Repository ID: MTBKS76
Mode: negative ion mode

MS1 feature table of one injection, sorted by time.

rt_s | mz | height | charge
2226 | 1131.549 | 3.2e3 | -
2226 | 1210.480 | 3.0e3 | -
2226 | 835.360 | 2.4e3 | -
2226 | 1108.732 | 1.7e3 | -
2228 | 1144.479 | 1.3e4 | -
2228 | 1166.520 | 1.2e4 | 1
2228 | 1142.480 | 1.2e4 | 1
2228 | 1192.522 | 9.1e3 | 1
2228 | 588.278 | 8.4e3 | 2
2228 | 1208.485 | 4.9e3 | -
2228 | 1306.510 | 4.2e3 | -
2228 | 392.190 | 4.1e3 | -
2228 | 1125.549 | 4.0e3 | -
2228 | 1148.702 | 3.8e3 | -
2228 | 328.119 | 3.5e3 | -
2228 | 1207.485 | 3.0e3 | -
2228 | 641.269 | 2.3e3 | -
2228 | 379.144 | 2.2e3 | -
2230 | 160.957 | 9.0e3 | -
2230 | 725.326 | 8.8e3 | 2
2230 | 555.231 | 7.4e3 | 1
2230 | 1405.655 | 5.3e3 | -
2230 | 1127.561 | 2.1e3 | -
2230 | 642.266 | 1.5e3 | -
2232 | 921.269 | 5.0e3 | 1
2232 | 1359.653 | 2.5e3 | -
2232 | 1319.657 | 2.4e3 | -
2232 | 1178.434 | 1.9e3 | -
2234 | 1091.551 | 6.4e3 | -
2234 | 462.911 | 3.0e3 | -
2234 | 944.322 | 2.1e3 | -
2234 | 222.765 | 1.2e3 | -
2236 | 394.108 | 1.3e4 | 1
2236 | 288.947 | 7.5e3 | -
2236 | 903.260 | 4.7e3 | 1
2236 | 570.070 | 4.6e3 | 1
2236 | 693.280 | 4.3e3 | -
2236 | 354.938 | 3.5e3 | -
2236 | 440.929 | 3.2e3 | -
2236 | 348.920 | 3.2e3 | -
2236 | 551.273 | 2.7e3 | -
2236 | 380.129 | 2.5e3 | -
2236 | 438.932 | 2.4e3 | -
2236 | 691.265 | 2.4e3 | -
2236 | 724.319 | 2.2e3 | -
2236 | 356.935 | 2.1e3 | -
2236 | 350.918 | 2.0e3 | -
2236 | 314.950 | 1.7e3 | -
2236 | 242.944 | 1.6e3 | -
2236 | 719.196 | 1.4e3 | -
2236 | 546.049 | 1.0e3 | -
2238 | 416.090 | 1.1e4 | -
2238 | 590.055 | 3.5e3 | -
2238 | 460.914 | 2.4e3 | -
2238 | 861.213 | 2.2e3 | -
2238 | 304.113 | 2.0e3 | -
2238 | 1403.646 | 1.8e3 | -
2238 | 569.077 | 1.7e3 | -
2238 | 710.265 | 1.3e3 | -
2238 | 661.387 | 1.3e3 | -
2240 | 891.297 | 1.1e4 | 1
2240 | 222.956 | 3.6e3 | -
2240 | 1094.544 | 2.4e3 | -
2240 | 1049.294 | 2.3e3 | -
2240 | 478.061 | 2.2e3 | -
2242 | 901.245 | 9.8e3 | 1
2242 | 162.954 | 6.0e3 | -
2242 | 349.106 | 5.4e3 | -
2242 | 442.927 | 1.7e3 | -
2242 | 426.135 | 1.2e3 | -
2244 | 1210.592 | 9.6e3 | 1
2244 | 219.966 | 2.7e3 | -
2244 | 417.094 | 2.2e3 | -
2244 | 1321.659 | 1.9e3 | -
2244 | 1217.537 | 1.5e3 | -
2246 | 1106.545 | 7.8e3 | -
2248 | 1320.181 | 5.1e3 | -
2249 | 1276.500 | 1.5e4 | -
2249 | 1320.844 | 7.4e3 | 3
2251 | 1072.521 | 1.4e4 | -
2251 | 573.775 | 1.3e4 | -
2251 | 1179.479 | 1.2e4 | -
2251 | 1116.473 | 8.8e3 | -
2251 | 1177.474 | 7.8e3 | -
2251 | 1080.442 | 6.7e3 | -
2252 | 1163.514 | 1.2e4 | -
2253 | 1078.269 | 1.5e4 | -
2253 | 1079.352 | 1.5e4 | -
2253 | 1145.628 | 1.0e4 | -
2253 | 433.115 | 8.4e3 | -
2253 | 1142.476 | 7.8e3 | -
2255 | 1078.929 | 1.2e4 | -
2255 | 1150.539 | 1.0e4 | -
2255 | 1077.993 | 8.7e3 | -
2256 | 1076.551 | 1.2e4 | -
2256 | 1078.985 | 1.1e4 | -
2256 | 1078.130 | 9.9e3 | -
2257 | 1079.213 | 1.2e4 | -
2259 | 1078.159 | 1.5e4 | -
2259 | 1124.584 | 1.5e4 | -
2259 | 1079.012 | 1.1e4 | -
2260 | 1078.187 | 1.4e4 | -
2260 | 1077.938 | 9.5e3 | -
2261 | 1078.213 | 1.4e4 | -
2263 | 1078.957 | 1.3e4 | -
2263 | 360.525 | 1.2e4 | -
2264 | 1078.104 | 1.3e4 | -
2264 | 1079.740 | 1.2e4 | -
2265 | 1077.740 | 1.1e4 | -
2265 | 1079.157 | 8.2e3 | -
2269 | 1131.514 | 1.4e4 | -
2271 | 382.186 | 1.4e4 | -
2271 | 627.264 | 1.2e4 | -
2271 | 1079.301 | 1.0e4 | -
2271 | 1141.480 | 9.3e3 | -
2271 | 1093.104 | 8.7e3 | -
2272 | 1177.468 | 1.5e4 | -
2272 | 626.263 | 1.5e4 | -
2272 | 1276.501 | 1.4e4 | -
2272 | 1079.352 | 9.1e3 | -
2272 | 1142.467 | 8.7e3 | -
2272 | 534.264 | 8.4e3 | -
2276 | 669.192 | 5.0e3 | -
2278 | 1109.564 | 8.4e3 | -
2278 | 691.321 | 6.3e3 | -
2279 | 667.195 | 7.6e3 | -
2279 | 561.218 | 6.9e3 | -
2281 | 1213.682 | 4.2e3 | -
2281 | 1360.527 | 3.4e3 | -
2281 | 1360.190 | 3.3e3 | -
2283 | 1344.191 | 7.1e3 | 1
2283 | 1344.529 | 6.8e3 | 3
2283 | 1359.859 | 3.3e3 | -
2283 | 1100.690 | 2.6e3 | -
2283 | 1137.670 | 1.5e3 | -
2285 | 572.849 | 1.7e3 | 2
2287 | 1144.524 | 6.3e3 | 1
2287 | 726.334 | 4.9e3 | 2
2287 | 1329.639 | 2.3e3 | -
2287 | 725.326 | 2.2e3 | -
2287 | 1250.502 | 2.1e3 | -
2287 | 109.481 | 1.0e3 | -
2289 | 689.305 | 6.8e3 | 1
2289 | 951.319 | 2.5e3 | -
2289 | 314.950 | 1.3e3 | -
2289 | 710.266 | 1.2e3 | -
2289 | 287.953 | 1.0e3 | -
2291 | 264.968 | 5.1e3 | -
2296 | 1041.646 | 3.0e3 | -
2296 | 836.360 | 1.6e3 | -
2296 | 824.991 | 1.3e3 | -
2296 | 276.921 | 1.2e3 | -
2298 | 207.060 | 6.3e3 | -
2298 | 701.306 | 4.9e3 | 1
2298 | 825.750 | 1.1e3 | -
2300 | 1174.365 | 1.4e4 | 1
2300 | 1007.233 | 1.3e4 | 1
2300 | 905.177 | 1.0e4 | 1
2300 | 1113.212 | 9.6e3 | 1
2300 | 924.168 | 5.3e3 | 1
2300 | 825.315 | 5.2e3 | 1
2300 | 162.954 | 5.1e3 | -
2300 | 961.226 | 4.3e3 | 1
2300 | 825.167 | 4.0e3 | -
2300 | 825.340 | 3.8e3 | -
2300 | 825.150 | 3.4e3 | 1
2300 | 1067.204 | 3.4e3 | 1
2300 | 825.102 | 3.0e3 | -
2300 | 825.372 | 2.9e3 | -
2300 | 825.133 | 2.5e3 | -
2300 | 933.176 | 2.3e3 | -
2300 | 825.437 | 2.1e3 | -
2300 | 300.028 | 2.1e3 | -
2300 | 915.282 | 1.6e3 | -
2300 | 825.504 | 1.5e3 | -
2302 | 929.215 | 8.0e3 | 1
2302 | 469.625 | 6.8e3 | 2
2302 | 1001.216 | 5.1e3 | -
2302 | 888.246 | 4.8e3 | -
2302 | 206.314 | 4.7e3 | -
2302 | 923.220 | 3.9e3 | 1
2302 | 1023.197 | 3.8e3 | -
2302 | 847.233 | 3.6e3 | -
2302 | 939.195 | 3.6e3 | -
2302 | 915.220 | 3.6e3 | -
2302 | 1090.550 | 3.5e3 | 1
2302 | 883.209 | 3.2e3 | -
2302 | 313.086 | 3.1e3 | -
2302 | 909.209 | 3.0e3 | -
2302 | 522.615 | 2.2e3 | -
2302 | 825.487 | 1.5e3 | -
2302 | 825.023 | 1.3e3 | 3
2302 | 825.520 | 1.1e3 | -
2304 | 823.234 | 5.4e3 | 1
2304 | 180.973 | 1.7e3 | -
2304 | 546.050 | 1.5e3 | -
2306 | 975.320 | 3.4e3 | -
2306 | 1229.627 | 3.4e3 | -
2306 | 661.386 | 1.5e3 | -
2308 | 1125.539 | 7.7e3 | 1
